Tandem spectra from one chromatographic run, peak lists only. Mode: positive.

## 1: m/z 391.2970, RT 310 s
**above 25% of base peak** 355.2655 337.2554 159.1204 133.1046
**below 25%** 373.2761 356.2682 338.2601 319.2432 247.1727 227.1816 215.1816 213.1670 207.1418 199.1513 195.1409 187.1507 185.1352 177.1304 175.1508 173.1355 161.1358 160.1241 157.1051 149.1366 147.1201 145.1044 135.1206 131.0891 121.1053 119.0888 109.1051 107.0897 105.0735 95.0897 93.0742 81.0741

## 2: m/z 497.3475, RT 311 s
**above 25% of base peak** 131.0738 103.0794
**below 25%** 465.2536 203.1476 189.1286 150.1024 149.1003 135.1199 133.1041 132.0780 117.0949 85.0695 59.0564

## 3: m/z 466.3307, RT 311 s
**above 25% of base peak** 447.2422 429.2326 355.2654 305.2123 123.0478
**below 25%** 449.2528 448.2478 446.7839 446.2811 437.2779 430.2400 422.2056 419.2653 411.2206 410.2560 407.2434 373.2811 356.2689 339.1327 306.2177 277.2200 201.1683 195.1406 173.1343 161.1363 159.1204 149.1363 147.1203 145.1047 144.1058 135.1206 133.1045 119.0883 109.1051 107.0896 85.0327

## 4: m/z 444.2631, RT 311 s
**above 25% of base peak** 251.1780 138.0946
**below 25%** 400.2281 279.1728 252.1805 235.1464 207.1518 140.1105 139.0979 124.0793 122.0636 120.0846 94.0694

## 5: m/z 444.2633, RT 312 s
**above 25% of base peak** 251.1786 138.0949
**below 25%** 400.2237 279.1741 252.1796 235.1463 207.1520 140.1103 139.0972 124.0794 122.0641 120.0835 94.0690

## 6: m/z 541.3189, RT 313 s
**above 25% of base peak** 279.1730 251.1785 138.0949
**below 25%** 427.2445 426.2406 398.2451 382.2150 280.1759 264.1440 263.1425 252.1818 235.1466 207.1527 140.1105 139.0986 131.0744 122.0638 120.0848 116.0746

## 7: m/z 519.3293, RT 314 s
**above 25% of base peak** 448.2977 447.2943
**below 25%** 517.3514 449.3002

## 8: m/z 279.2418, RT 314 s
**above 25% of base peak** 235.0025 177.0152 107.0895 95.0900 93.0742 81.0749 67.0600
**below 25%** 236.0087 193.9778 189.0150 159.1193 152.0191 149.1361 147.1198 135.1203 133.1064 131.0891 123.1206 121.1054 117.0732 109.1052 105.0735 105.0474 97.0740 86.9950 82.0798 79.0591

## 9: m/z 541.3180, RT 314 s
**above 25% of base peak** 279.1725 251.1776 138.0948
**below 25%** 539.3093 432.3701 427.2410 426.2413 411.2888 398.2493 383.2138 382.2174 353.2019 331.0840 313.1602 280.1740 263.1424 255.2117 252.1812 235.1462 233.1625 227.1040 208.1577 207.1514 162.1145 145.1024 140.1116 139.0976 133.1047 131.0743 122.0616 120.0838 119.0913 116.0748 103.0796 86.1020 85.0338

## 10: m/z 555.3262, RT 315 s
**above 25% of base peak** 333.2088 243.1468 189.1674 164.0410 160.0464 144.1052 133.1045 130.0536 122.0308 119.0891 105.0738 85.0328
**below 25%** 553.2943 427.2755 426.2691 394.2977 392.2791 334.2130 299.1772 267.1597 231.1781 203.1834 190.1712 188.1103 183.0681 162.0263 161.1366 147.1200 145.1083 131.0748 130.0900 123.1207 121.1026 109.1051 91.0587 84.0491

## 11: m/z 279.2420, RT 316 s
**above 25% of base peak** 235.0026 193.9761 177.0146 95.0894 81.0750
**below 25%** 173.1390 147.1192 145.1060 135.1195 121.1068 109.1047 109.0678 105.0477 93.0740 91.0562 79.0584 67.0591

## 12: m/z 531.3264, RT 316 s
**above 25% of base peak** 529.3178 465.2565 407.1085 402.2671 396.2185 311.1821 310.1803 309.2108 286.1840 164.0402 144.1058 144.0836 130.0540 122.0314 109.1051
**below 25%** 528.3079 513.3326 511.3078 511.2658 448.2529 408.1153 404.2061 395.3280 355.2651 353.2008 293.1936 275.2061 268.1729 256.1614 240.1750 226.1671 199.1528 184.0723 181.1053 149.1353 149.0996

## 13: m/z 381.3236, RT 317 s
**above 25% of base peak** 363.3034 346.2765 292.2303 275.2033 163.0784 151.0789
**below 25%** 365.3124 364.3067 347.2782 293.2313 276.2077 257.1912 247.2088 229.1976 205.1253 191.1102 187.1145 178.0906 177.0925 175.1146 165.0948 164.0780 163.1146 159.1225 152.0804 149.0990 147.0844 145.1040 135.0840 131.0903 123.0846 119.0878 105.0742 95.0905 83.0892 72.0847

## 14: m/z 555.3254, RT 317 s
**above 25% of base peak** 430.2227 333.2091 243.1486 189.1674 164.0405 144.1053 133.1044 130.0887 130.0540 122.0314 119.0896 105.0749 85.0324
**below 25%** 553.2960 431.2284 429.0652 427.0638 426.2683 394.2968 392.2776 334.2123 267.1611 244.1395 231.1770 203.1781 190.1699 183.0668 162.0235 160.0447 147.1206 145.1068 123.1219 109.1053 107.0891 95.0892 91.0577

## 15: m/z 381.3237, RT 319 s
**above 25% of base peak** 363.3023 346.2760 292.2292 275.2034 163.0788 151.0790
**below 25%** 364.3065 348.2827 347.2800 293.2330 276.2065 257.1936 248.2106 247.2077 229.1975 191.1095 187.1133 178.0914 177.0939 175.1143 173.0989 165.0938 164.0781 163.1140 159.1211 152.0794 149.0989 149.0634 147.0850 145.1043 135.0837 131.0896 123.0843 121.1047 83.0905 72.0864

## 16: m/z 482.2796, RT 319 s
**above 25% of base peak** 353.2018 335.1919 289.1934 188.1468 176.1104 158.1002
**below 25%** 354.2050 336.1935 335.1416 331.0828 318.1903 317.1854 290.1973 279.1747 273.1601 269.1863 245.1684 243.2113 241.1570 203.1217 189.1487 177.1124 169.1721 169.1370 166.0902 163.1149 162.1158 160.1171 160.0794 159.1055 142.1276 132.0831 130.0896 128.0737 120.0842 86.0996

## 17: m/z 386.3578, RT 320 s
**above 25% of base peak** 367.3334 351.3101 350.3070
**below 25%** 386.3535 371.2577 368.3366 353.2478 352.3123 333.2983 332.2958 159.1220 149.1358 147.1200 135.1200 133.1041 121.1045 107.0897 95.0903 72.0857

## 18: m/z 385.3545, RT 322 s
**above 25% of base peak** 367.3338 350.3076
**below 25%** 368.3326 351.3111 348.2849 332.2946 233.2308 227.1785 187.1503 173.0987 161.1372 159.1163 157.1057 149.1351 147.1214 145.1030 135.1206 135.0845 133.1051 121.1059 119.0884 117.0738 109.1066 107.0884 105.0757 95.0905 93.0732 91.0587 81.0731 72.0857

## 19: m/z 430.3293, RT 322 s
**above 25% of base peak** 413.3062 395.2964 356.2691 355.2668 325.2393 287.2246 159.1205 145.1051 85.0332
**below 25%** 414.3104 411.2183 374.2794 357.2716 301.2182 288.2268 251.2016 223.2093 213.1650 211.1534 205.1990 199.1508 195.1422 173.1346 161.1370 157.1040 147.1205 144.1058 135.1207 133.1051 123.1214 121.1039 119.0885 109.1049 107.0891 105.0742 95.0894

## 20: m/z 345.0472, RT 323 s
**above 25% of base peak** 299.0326 258.0083 241.0446 240.2356
**below 25%** 330.2798 308.3010 301.0299 300.0382 284.0694 260.0056 259.0096 242.0484 241.2378 241.0111 240.0435 185.1314 159.1224 149.1360 147.1221 145.1083 139.1172 137.1005 135.1190 133.1036 123.1235 121.1052 119.0885 117.0731 109.1070 107.0886 95.0908 93.0752 86.9944 85.0341 81.0736 72.0857

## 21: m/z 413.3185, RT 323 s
**above 25% of base peak** 396.2998 395.2951 301.2180 253.1956 199.1523 173.1362 161.1355 159.1198 157.1034 147.1204 145.1061 143.0906 135.1208 133.1067 121.1043 109.1064 97.1059
**below 25%** 397.3103 377.2865 287.2014 271.2067 269.1942 252.1907 239.1829 237.1675 227.1818 216.1082 213.1665 211.1497 197.1356 175.1515 169.1062 158.1061 107.0894 105.0731 95.0887

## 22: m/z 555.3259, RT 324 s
**above 25% of base peak** 333.2079 274.1132 203.1822 189.1669 183.0680 164.0411 144.1056 130.0898 122.0310 85.0329
**below 25%** 426.2673 394.2973 379.2664 378.2662 334.2125 275.1165 243.1488 242.1418 231.1774 163.1516 161.1357 157.0531 148.1000 147.1199 147.0841 145.1078 133.1047 131.0919 130.0537 121.1043 119.0893 107.0896 105.0738 95.0895 93.0738 91.0586

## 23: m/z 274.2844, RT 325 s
**above 25% of base peak** 256.2658 106.0912 102.0955 88.0801
**below 25%** 257.2681 230.2523 214.0372 212.2395 149.0991 135.1223 133.1054 107.0922 105.0738 70.0700

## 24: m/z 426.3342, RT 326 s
**above 25% of base peak** 355.2651
**below 25%** 373.2755 357.2676 356.2690 337.2529 319.2449 261.1874 254.2042 247.1707 245.1564 227.1824 227.1467 213.1653 207.1413 201.1684 199.1507 173.1402 161.1360 159.1208 147.1199 145.1038 135.1205 133.1049 123.1233 121.1067 119.0893 105.0733 93.0749

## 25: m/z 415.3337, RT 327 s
**above 25% of base peak** 398.3172 397.3112 213.1662
**below 25%** 413.3131 379.3071 303.2310 289.2194 287.2003 255.2130 254.2049 241.2003 227.1823 215.1830 201.1667 199.1506 187.1483 185.1366 173.1371 171.1203 161.1350 159.1202 157.1049 149.1367 147.1196 145.1053 143.0892 135.1201 133.1056 131.0888 121.1055 119.0886 109.1061 107.0894 105.0738 91.0591 85.0334

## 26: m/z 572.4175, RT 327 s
**above 25% of base peak** 131.0740
**below 25%** 505.3349 492.3362 471.2827 189.1153 175.1357 132.0777 117.0940 103.0798

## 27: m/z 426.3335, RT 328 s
**above 25% of base peak** 373.2771 355.2664
**below 25%** 356.2663 316.1608 271.2079 261.1780 247.1720 245.1544 230.1244 227.1810 227.1468 213.1684 207.1375 201.1680 199.1524 183.1209 175.1497 175.1155 161.1356 159.1168 157.1061 149.1009 147.1191 145.1038 143.0880 133.1060 129.0733 125.1009 121.1043 119.0896 109.1062 107.0923 95.0894 93.0739 85.0324 81.0748

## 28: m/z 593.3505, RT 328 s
**above 25% of base peak** 303.1726 180.1051
**below 25%** 469.2544 468.2505 344.1738 343.1673 304.1761 181.1084 124.0793

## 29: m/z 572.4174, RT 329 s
**above 25% of base peak** 131.0739
**below 25%** 505.3369 247.1550 189.1150 175.1365 132.0770 117.0946 103.0794

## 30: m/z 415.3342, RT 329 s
**above 25% of base peak** 398.3147 397.3119 213.1667 159.1204 145.1037
**below 25%** 413.3026 395.2980 289.2194 255.2142 255.1788 254.2072 241.1983 227.1835 216.1096 215.1822 201.1661 199.1488 187.1507 173.1345 171.1214 161.1362 157.1055 149.1376 147.1207 143.0882 135.1216 133.1051 131.0875 121.1033 119.0892 107.0889 105.0741 97.1072 95.0884 93.0748 85.0327

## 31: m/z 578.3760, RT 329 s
**above 25% of base peak** 505.3356
**below 25%** 507.3397 506.3391

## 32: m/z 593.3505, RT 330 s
**above 25% of base peak** 303.1728 180.1051
**below 25%** 468.2502 344.1738 343.1680 304.1760 181.1084 124.0794

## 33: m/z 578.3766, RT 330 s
**above 25% of base peak** 505.3358
**below 25%** 507.3410 506.3398

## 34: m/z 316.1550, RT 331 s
**above 25% of base peak** 240.0555 222.0461 180.1056
**below 25%** 258.0681 242.0704 224.0621 206.0510 181.1077 178.0559 166.0912 152.0429 149.0982 138.0944 124.0793 121.1049 121.0903 120.0849 96.0867

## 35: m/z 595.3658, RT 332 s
**above 25% of base peak** 303.1726 180.1051
**below 25%** 470.2652 468.2506 344.1741 343.1670 304.1758 181.1083 124.0794

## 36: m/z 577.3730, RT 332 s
**above 25% of base peak** 506.3393 505.3353
**below 25%** 507.3411 131.0751

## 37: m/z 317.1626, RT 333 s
**above 25% of base peak** 240.0556 180.1050
**below 25%** 303.1706 258.0674 242.0694 241.0579 224.0608 223.0494 222.0459 214.0779 206.0538 204.0349 200.0665 196.0655 181.1075 178.0578 166.0892 149.1371 138.0961 135.1196 133.1036 124.0802 121.0921 120.0843 109.1046 97.1032 95.0894 93.0728 81.0755 79.0580

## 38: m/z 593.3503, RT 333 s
**above 25% of base peak** 303.1725 180.1049
**below 25%** 468.2500 344.1731 343.1669 304.1756 181.1081 124.0792

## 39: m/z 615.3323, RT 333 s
**above 25% of base peak** 325.1536 313.1542 202.0865
**below 25%** 490.2311 462.2684 367.1627 365.1401 347.1291 326.1590 315.1691 314.1572 303.1713 281.1642 203.0908 190.0878 180.1056 146.0620 131.0732

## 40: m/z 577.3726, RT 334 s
**above 25% of base peak** 506.3394 505.3360
**below 25%** 575.3419 559.3215 507.3502 505.2583 503.3205 495.3398 494.3500 378.1562 180.1043

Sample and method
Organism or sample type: Mus musculus
MS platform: impact
Sample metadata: method: LC-MS C18 positive ESI, maXis Impact; treatment: uninfected control; time: day 49 post-infection; infection phase: post; latitude and longitude as deposited: 32.84 N, 117.26 W; health: healthy; extract: 50% methanol; material: feces
Keywords: Chagas, fecal, Trypanosoma cruzi
